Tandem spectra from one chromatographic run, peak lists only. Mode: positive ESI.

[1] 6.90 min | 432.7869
(357.2787 1.000), (358.2805 0.240), (395.2295 0.116), (396.2268 0.100), (403.2663 0.153), (411.2622 0.112), (412.2741 0.690), (412.7760 0.279), (413.2378 0.432), (414.2413 0.122), (421.2787 0.492), (421.7822 0.317), (422.2786 0.103), (431.2469 0.651)

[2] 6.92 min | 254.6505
(93.0733 0.122), (95.0868 0.183), (137.0555 0.106), (147.1142 0.143), (167.0461 0.106), (178.0932 0.172), (199.0650 0.111), (216.1188 0.149), (224.1287 0.138), (225.1328 0.484), (233.1323 0.278), (234.1380 1.000), (243.1418 0.140), (245.8833 0.115)

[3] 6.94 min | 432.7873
(357.2786 1.000), (358.2828 0.268), (395.2247 0.249), (403.2672 0.205), (403.7652 0.119), (411.2682 0.096), (411.7629 0.118), (412.2739 0.992), (412.7734 0.249), (413.2370 0.674), (414.2339 0.130), (421.2781 0.628), (421.7843 0.282), (431.2473 0.841)

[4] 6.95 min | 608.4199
(357.2783 0.985), (358.2820 0.201), (395.2262 0.116), (411.2609 0.083), (413.2339 0.252), (429.2317 0.096), (431.2479 0.483), (432.2529 0.110), (447.2404 0.184), (449.2564 0.485), (450.2659 0.090), (467.2647 0.142), (599.9183 0.109), (608.4224 1.000)

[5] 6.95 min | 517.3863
(124.0384 0.039), (184.0708 0.040), (264.2687 0.086), (331.2610 0.053), (413.2362 0.036), (431.2478 0.032), (449.2592 0.064), (450.2571 0.023), (467.2609 0.030), (495.2608 0.044), (501.3030 0.088), (514.3572 0.023), (515.3699 0.169), (517.3865 1.000)

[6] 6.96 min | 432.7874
(357.2784 1.000), (358.2824 0.271), (395.2253 0.143), (403.2666 0.260), (403.7728 0.219), (412.2721 0.992), (412.7766 0.482), (413.2348 0.588), (413.2741 0.161), (414.2450 0.141), (421.2804 0.842), (421.7812 0.389), (422.2794 0.172), (431.2470 0.605)

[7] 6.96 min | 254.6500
(81.0762 0.182), (107.0851 0.169), (109.1029 0.182), (171.0883 0.166), (178.0983 0.179), (184.0898 0.284), (197.1068 0.214), (207.0603 0.137), (216.1194 0.163), (225.1334 0.821), (233.1259 0.201), (234.1365 1.000), (243.1457 0.345), (245.1445 0.230)

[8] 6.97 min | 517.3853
(184.0736 0.037), (264.2693 0.047), (413.2358 0.032), (431.2437 0.036), (449.2584 0.061), (450.2604 0.018), (467.2662 0.040), (471.2800 0.023), (477.2533 0.034), (495.2682 0.027), (501.2997 0.060), (514.3641 0.027), (515.3698 0.272), (517.3839 1.000)

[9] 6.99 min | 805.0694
(357.2772 0.304), (358.2818 0.095), (410.3254 0.101), (413.2661 0.491), (414.2691 0.139), (415.2805 1.000), (416.2842 0.262), (417.2840 0.040), (431.2471 0.040), (433.2907 0.205), (449.2585 0.046), (608.4193 0.171), (608.9212 0.119), (609.4181 0.048)

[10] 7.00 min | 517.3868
(162.1146 0.019), (184.0761 0.045), (264.2691 0.026), (331.2571 0.030), (413.2330 0.027), (431.2418 0.042), (449.2555 0.056), (467.2671 0.025), (501.2967 0.054), (514.2964 0.019), (514.3511 0.026), (515.3044 0.022), (515.3699 0.327), (517.3858 1.000)

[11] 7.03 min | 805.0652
(329.2430 0.082), (357.2766 0.325), (358.2801 0.093), (410.3245 0.080), (413.2638 0.341), (414.2680 0.131), (415.2807 1.000), (416.2826 0.219), (433.2905 0.210), (449.2531 0.059), (608.4176 0.168), (608.9210 0.138), (609.4164 0.065), (785.5883 0.047)

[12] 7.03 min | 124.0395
(122.0257 0.081), (124.0394 1.000)

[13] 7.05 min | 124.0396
(96.0436 0.049), (124.0397 1.000)

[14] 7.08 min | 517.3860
(162.1151 0.025), (331.2611 0.031), (347.2521 0.018), (363.2470 0.022), (365.2660 0.041), (431.2499 0.027), (449.2571 0.027), (457.2271 0.017), (467.2714 0.030), (503.3093 0.018), (514.3692 0.039), (515.2894 0.020), (515.3714 0.417), (517.3857 1.000)

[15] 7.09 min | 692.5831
(222.0443 0.039), (252.2687 0.067), (253.2693 0.041), (267.2895 0.042), (282.2773 1.000), (283.2818 0.168), (299.1922 0.043), (300.2889 0.757), (301.2916 0.211), (332.1748 0.038), (357.2750 0.155), (375.2784 0.037), (480.9213 0.040), (689.3849 0.039)

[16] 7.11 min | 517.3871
(80.0586 0.012), (188.1558 0.012), (210.1219 0.014), (301.0837 0.014), (332.2483 0.016), (347.2577 0.014), (363.2506 0.014), (427.3177 0.012), (445.1923 0.014), (501.3021 0.012), (514.3007 0.014), (514.3612 0.040), (515.3695 0.554), (517.3868 1.000)

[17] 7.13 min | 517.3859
(133.1040 0.030), (135.1224 0.015), (157.1001 0.014), (163.1143 0.021), (184.0714 0.014), (264.2689 0.023), (347.2676 0.031), (348.2631 0.015), (363.2455 0.022), (482.8837 0.014), (501.3004 0.027), (514.3564 0.030), (515.3691 0.459), (517.3857 1.000)

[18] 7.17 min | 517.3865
(150.0959 0.024), (225.0709 0.033), (284.2863 0.036), (347.2568 0.057), (363.2475 0.024), (427.1687 0.025), (443.3106 0.024), (457.3255 0.032), (497.3637 0.029), (508.8079 0.028), (514.3591 0.082), (515.2603 0.041), (515.3710 0.785), (517.3845 1.000)

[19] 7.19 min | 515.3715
(142.0335 0.024), (184.0721 0.046), (205.0850 0.024), (207.0982 0.026), (207.1330 0.023), (304.0493 0.026), (363.2464 0.025), (365.1149 0.025), (479.3400 0.027), (495.3565 0.033), (496.2463 0.028), (499.3232 0.025), (513.3439 0.138), (515.3704 1.000)

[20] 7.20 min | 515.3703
(119.0869 0.040), (143.1102 0.037), (162.1117 0.059), (184.0694 0.102), (207.0923 0.028), (215.1809 0.028), (255.2082 0.029), (258.0979 0.024), (361.1842 0.026), (456.2516 0.030), (495.3114 0.030), (513.2842 0.067), (513.3560 0.192), (515.3668 1.000)

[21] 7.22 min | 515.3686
(81.0723 0.031), (135.1233 0.038), (175.1458 0.035), (184.0732 0.273), (198.9724 0.030), (313.1472 0.034), (331.2579 0.043), (355.7066 0.030), (477.2784 0.036), (495.3279 0.029), (500.3903 0.038), (504.9060 0.035), (513.3535 0.199), (515.3677 1.000)

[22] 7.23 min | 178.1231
(108.0641 0.092), (109.1046 0.080), (119.0509 0.092), (131.0031 0.134), (149.0142 0.069), (159.0761 0.095), (178.1209 1.000)

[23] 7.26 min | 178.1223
(119.0488 0.154), (131.0002 0.055), (149.0105 0.199), (178.1210 1.000)

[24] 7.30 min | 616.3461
(189.0771 0.116), (207.0051 0.202), (257.0486 0.109), (286.0703 0.699), (313.2761 0.152), (356.1964 0.129), (366.1234 0.129), (531.8276 0.122), (555.2037 0.152), (589.1846 0.126), (598.3262 0.122), (612.7047 0.113), (613.2327 0.109), (616.3530 1.000)

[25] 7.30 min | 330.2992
(131.0047 0.150), (138.0620 0.155), (159.0251 0.145), (191.1582 0.174), (227.2022 0.155), (264.2673 0.169), (276.1340 0.179), (296.2902 0.145), (298.1337 0.159), (310.1527 0.237), (315.0676 0.179), (315.2341 0.150), (328.1605 0.382), (330.2969 1.000)

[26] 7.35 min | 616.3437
(140.0672 0.220), (152.0699 0.416), (188.0925 0.368), (218.1296 0.206), (240.1087 0.211), (286.0655 0.521), (294.0692 0.359), (313.2734 0.545), (344.0580 0.234), (393.2501 0.220), (532.3011 0.349), (540.3457 0.225), (580.3223 0.445), (616.3383 1.000)

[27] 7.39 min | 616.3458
(86.0974 0.199), (188.0926 0.508), (250.0455 0.211), (286.0700 0.480), (313.2699 1.000), (314.2768 0.363), (365.1730 0.180), (532.3089 0.277), (544.3105 0.180), (580.3209 0.207), (581.3292 0.195), (598.3539 0.180), (614.3124 0.191), (616.3517 0.887)

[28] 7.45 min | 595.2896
(122.0583 0.114), (145.0645 0.069), (176.9927 0.090), (283.0188 0.151), (302.1808 0.079), (313.1608 0.065), (313.2739 0.367), (314.2745 0.079), (355.2040 0.073), (367.0918 0.077), (415.2226 0.273), (449.2178 0.069), (529.2573 0.071), (595.2899 1.000)

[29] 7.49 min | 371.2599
(119.0835 0.074), (147.0819 0.101), (157.1201 0.085), (184.0833 0.072), (190.1613 0.072), (211.1516 0.078), (229.1219 0.074), (311.1893 0.125), (328.6615 0.085), (331.1336 0.072), (343.0686 0.105), (353.2492 0.103), (369.2118 0.083), (371.2562 1.000)

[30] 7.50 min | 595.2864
(137.1333 0.129), (176.9967 0.127), (213.1768 0.091), (283.0160 0.147), (313.2771 0.158), (374.3159 0.091), (433.2280 0.127), (465.7219 0.084), (485.0852 0.078), (501.3083 0.118), (545.4030 0.089), (562.2397 0.078), (593.3813 0.156), (595.2796 1.000)

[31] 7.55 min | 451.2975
(76.0237 0.085), (81.0719 0.055), (123.1170 0.083), (137.1332 0.049), (149.1312 0.040), (162.0206 0.148), (179.0481 0.512), (216.0587 0.047), (282.2839 0.077), (313.2740 1.000), (314.2775 0.122), (393.2451 0.042), (436.2791 0.330), (437.2833 0.037)

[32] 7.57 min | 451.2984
(155.0125 0.019), (162.0235 0.040), (173.0202 0.018), (179.0487 0.094), (198.0526 0.022), (216.0598 0.029), (239.2375 0.021), (257.2461 0.022), (282.2758 0.139), (313.2733 1.000), (314.2754 0.146), (393.2378 0.048), (436.2821 0.214), (437.2824 0.039)

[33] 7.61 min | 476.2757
(96.0906 0.065), (154.9453 0.071), (195.0028 0.076), (215.1395 0.119), (313.2719 0.310), (314.2723 0.144), (353.2631 0.132), (391.3842 0.069), (395.2820 0.073), (415.2218 0.106), (433.2336 1.000), (434.2265 0.383), (449.2004 0.119), (476.2705 0.989)

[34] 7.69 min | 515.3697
(86.0975 0.060), (104.1083 0.145), (134.0264 0.067), (179.0970 0.067), (228.9541 0.067), (305.2649 0.068), (390.1900 0.062), (459.2457 0.337), (483.7375 0.087), (495.3507 0.123), (497.3389 0.100), (512.3382 0.083), (513.3530 0.558), (515.3716 1.000)

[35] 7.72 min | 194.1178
(79.0556 0.074), (130.9987 0.047), (135.0457 0.143), (140.9932 0.047), (152.9446 0.049), (155.9019 0.030), (167.0166 0.055), (167.0676 0.102), (177.0177 0.077), (194.1157 1.000)

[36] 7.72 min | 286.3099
(145.0060 0.096), (186.0987 0.089), (210.9670 0.093), (218.1690 0.113), (221.9976 0.082), (240.9979 0.103), (246.9908 0.107), (256.1124 0.134), (257.1517 0.113), (263.1212 0.089), (268.2961 0.729), (269.3016 0.388), (276.7017 0.107), (286.3064 1.000)

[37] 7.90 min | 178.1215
(119.0480 0.133), (149.0120 0.211), (150.0013 0.122), (178.1210 1.000)

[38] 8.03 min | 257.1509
(79.0556 0.103), (85.1035 0.084), (107.0852 0.097), (110.0960 0.078), (184.9906 0.103), (186.1030 0.075), (190.9561 0.078), (207.0596 0.094), (213.1108 0.075), (224.1432 0.094), (230.7880 0.100), (240.1631 0.081), (250.1098 0.091), (257.1522 1.000)

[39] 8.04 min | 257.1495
(111.0165 1.000), (115.0538 0.556), (136.0913 0.917), (158.9286 0.611), (162.9245 0.750), (163.0244 0.611), (164.0588 0.861), (196.1281 0.889), (209.1260 1.000), (224.8705 0.639), (239.1583 0.861), (239.2018 0.667), (248.1504 0.945), (249.1654 0.639)

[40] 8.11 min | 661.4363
(173.0292 0.055), (215.1350 0.061), (229.1553 1.000), (230.1626 0.124), (317.0551 0.062), (339.2850 0.139), (389.1876 0.130), (506.3652 0.043), (522.7878 0.043), (544.2582 0.050), (553.3417 0.043), (631.1123 0.050), (642.0112 0.048), (661.4338 0.437)

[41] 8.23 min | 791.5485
(258.2337 0.058), (397.2414 0.059), (413.1510 0.070), (415.2514 0.259), (433.2658 0.568), (434.2656 0.288), (451.2108 0.058), (451.2721 1.000), (451.6960 0.058), (452.2709 0.268), (473.7742 0.086), (535.3386 0.056), (587.3942 0.056), (791.5480 0.797)

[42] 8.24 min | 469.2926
(97.1022 0.044), (98.9855 0.198), (116.9935 0.043), (129.1076 0.041), (155.0095 1.000), (173.0195 0.333), (229.0486 0.481), (229.1985 0.047), (297.2790 0.050), (327.2880 0.059), (395.2573 0.109), (396.2494 0.068), (467.2717 0.044), (469.2886 0.531)

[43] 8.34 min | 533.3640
(86.0866 0.030), (166.0857 0.028), (176.9979 0.032), (195.0042 0.057), (223.2098 0.029), (257.1622 0.040), (332.2588 0.047), (354.1458 0.035), (372.9681 0.033), (415.3259 0.028), (433.2531 0.028), (530.3474 0.052), (531.3530 0.275), (533.3638 1.000)

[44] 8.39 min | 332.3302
(83.0845 0.036), (95.0191 0.035), (111.1177 0.029), (153.0311 0.029), (198.1150 0.037), (205.1274 0.034), (239.2381 0.044), (240.2346 0.037), (240.2665 0.308), (241.2649 0.057), (278.1099 0.036), (287.2419 0.034), (311.7067 0.039), (332.3289 1.000)

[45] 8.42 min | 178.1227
(91.0529 0.131), (119.0535 0.223), (137.0058 0.155), (149.0126 0.359), (159.9667 0.136), (161.0565 0.131), (178.1209 1.000)

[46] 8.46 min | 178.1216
(98.0636 0.098), (121.0690 0.107), (132.0669 0.057), (167.0181 0.090), (178.1210 1.000)

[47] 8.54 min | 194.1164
(75.0088 0.088), (89.0620 0.072), (134.8562 0.040), (135.0371 0.064), (146.0690 0.045), (147.0675 0.048), (164.9805 0.064), (167.0157 0.117), (189.0394 0.075), (194.1159 1.000)

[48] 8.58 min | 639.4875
(321.2099 0.141), (322.2181 0.046), (332.7326 0.033), (339.2205 0.695), (340.2222 0.112), (341.2294 0.041), (357.2301 1.000), (358.2367 0.147), (359.2415 0.039), (374.9027 0.034), (375.2421 0.364), (376.2437 0.070), (491.3077 0.034), (639.4899 0.777)

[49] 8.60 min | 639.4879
(321.2091 0.327), (322.2161 0.070), (339.2200 0.827), (340.2235 0.242), (357.1721 0.081), (357.2313 0.898), (358.2305 0.202), (358.2864 0.067), (362.2744 0.076), (375.2431 0.272), (376.2461 0.175), (624.4308 0.061), (636.4637 0.063), (639.4879 1.000)

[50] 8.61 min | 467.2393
(155.0094 0.034), (173.0186 0.036), (251.0112 0.034), (294.3198 0.042), (326.1409 0.060), (357.2338 0.074), (365.8756 0.034), (393.3382 0.046), (394.1965 0.038), (403.1853 0.039), (424.2511 0.044), (464.3142 0.048), (464.3862 0.034), (467.2411 1.000)

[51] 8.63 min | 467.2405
(81.0693 0.080), (149.0996 0.083), (155.0080 0.092), (156.0145 0.066), (176.1447 0.061), (339.2194 0.058), (357.2412 0.063), (376.1824 0.072), (393.1955 0.066), (430.3313 0.053), (431.2643 0.130), (449.2195 0.089), (465.3085 0.063), (467.2417 1.000)

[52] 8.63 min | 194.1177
(95.0837 0.103), (129.0285 0.137), (135.0439 0.280), (135.1133 0.087), (137.1038 0.083), (171.0229 0.080), (177.1620 0.073), (194.1153 1.000)

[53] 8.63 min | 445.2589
(90.0530 0.169), (136.0404 0.155), (185.0799 0.159), (195.0772 0.164), (195.1346 0.179), (197.0773 1.000), (261.1948 0.169), (335.2115 0.179), (409.3123 0.169), (423.0692 0.193), (428.3261 0.208), (442.3740 0.179), (443.3751 0.208), (445.2544 0.362)

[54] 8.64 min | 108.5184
(86.0073 0.531), (87.0056 0.653), (96.0099 1.000), (104.0338 0.959), (105.0056 0.694)

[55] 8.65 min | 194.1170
(131.0805 0.141), (135.0433 0.245), (136.0561 0.072), (178.0883 0.075), (180.0110 0.078), (194.1150 1.000)

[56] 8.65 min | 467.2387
(91.0853 0.092), (155.0074 0.115), (165.1662 0.057), (265.1565 0.076), (283.1710 0.089), (327.3378 0.070), (339.2194 0.068), (404.7363 0.070), (425.2931 0.128), (426.2879 0.070), (446.3228 0.081), (450.3314 0.216), (453.3097 0.065), (467.2404 1.000)

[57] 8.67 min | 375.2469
(106.0649 0.121), (171.1249 0.127), (177.0179 0.092), (195.0438 0.098), (210.9935 0.107), (227.0887 0.068), (253.2101 0.083), (285.0977 0.083), (288.9131 0.118), (337.1881 0.098), (339.2157 0.071), (373.2157 0.101), (373.2761 0.213), (375.2489 1.000)

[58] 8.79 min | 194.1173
(120.0783 0.076), (135.0447 0.264), (147.9636 0.090), (149.0168 0.049), (152.9828 0.069), (194.1144 1.000)

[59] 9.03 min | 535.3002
(176.9917 0.113), (195.0021 0.255), (269.0347 0.050), (294.1505 0.039), (341.3036 0.260), (343.3102 0.062), (445.2686 0.045), (447.2379 0.052), (461.2570 0.062), (474.2533 0.042), (513.7729 0.042), (532.3658 0.067), (533.3665 0.047), (535.2993 1.000)

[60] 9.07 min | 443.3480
(120.0915 0.105), (133.9805 0.086), (137.1319 0.076), (163.1521 0.130), (177.0047 0.076), (213.1888 0.076), (217.1234 0.076), (240.0856 0.073), (370.3392 0.073), (412.2938 0.081), (425.8140 0.086), (441.3731 0.164), (441.7712 0.076), (443.3453 1.000)

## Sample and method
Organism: Mus musculus
Acquired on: maXis
Study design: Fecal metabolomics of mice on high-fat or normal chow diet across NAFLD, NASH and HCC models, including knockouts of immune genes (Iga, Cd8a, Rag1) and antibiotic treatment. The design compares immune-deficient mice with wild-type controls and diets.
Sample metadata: strain: C57Bl/6; material: feces; extract: ethanol-water (9:1); method: reverse phase C18, ESI positive, maXis Impact HD; genotype: Iga knockout; health: T1d, NASH driven HCC, no IgA; antibiotics: none; time: 6 months; treatment: high-fat diet
Dataset: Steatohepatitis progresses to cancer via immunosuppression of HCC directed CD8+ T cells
